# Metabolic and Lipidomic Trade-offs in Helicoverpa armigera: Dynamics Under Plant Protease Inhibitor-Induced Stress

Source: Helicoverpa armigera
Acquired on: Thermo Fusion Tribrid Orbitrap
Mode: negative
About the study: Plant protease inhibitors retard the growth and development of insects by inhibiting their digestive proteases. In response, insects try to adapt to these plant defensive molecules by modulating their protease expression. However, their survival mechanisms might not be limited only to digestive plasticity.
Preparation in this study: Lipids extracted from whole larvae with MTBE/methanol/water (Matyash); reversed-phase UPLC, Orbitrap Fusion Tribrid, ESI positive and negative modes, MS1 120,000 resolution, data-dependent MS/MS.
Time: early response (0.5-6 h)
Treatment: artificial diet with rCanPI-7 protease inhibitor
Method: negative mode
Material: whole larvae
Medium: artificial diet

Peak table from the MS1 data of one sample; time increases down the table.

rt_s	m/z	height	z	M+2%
56	362.172	3.4e4	-	-
56	441.261	3.2e4	1	-
56	507.248	3.2e4	-	-
56	395.220	2.5e4	-	-
56	299.198	2.5e4	-	-
56	487.253	2.3e4	-	-
56	532.289	2.1e4	-	-
56	305.176	2.1e4	-	-
56	247.044	2.0e4	-	-
56	655.444	1.6e4	-	-
56	363.194	1.6e4	-	-
56	373.223	1.4e4	-	-
56	427.234	1.2e4	-	-
56	449.255	1.2e4	-	-
56	679.441	1.2e4	-	-
56	393.190	1.1e4	-	-
56	413.216	1.1e4	-	-
56	329.258	1.0e4	-	-
56	683.474	1.0e4	-	-
56	301.166	9.9e3	-	-
56	452.276	9.6e3	-	-
58	400.270	8.7e4	1	-
58	457.244	7.6e4	1	-
58	329.246	5.6e4	-	-
58	312.081	5.3e4	-	-
58	375.194	5.1e4	1	-
58	521.297	3.8e4	1	-
58	447.166	3.6e4	-	-
58	353.197	3.2e4	-	-
58	407.220	3.1e4	-	-
58	329.250	3.0e4	-	-
58	429.159	2.8e4	-	-
58	489.216	2.2e4	-	-
58	536.263	2.1e4	-	-
58	270.171	2.1e4	-	-
58	451.270	1.9e4	-	-
58	311.187	1.8e4	-	-
58	473.239	1.7e4	-	-
58	405.265	1.7e4	-	-
58	276.937	1.5e4	-	-
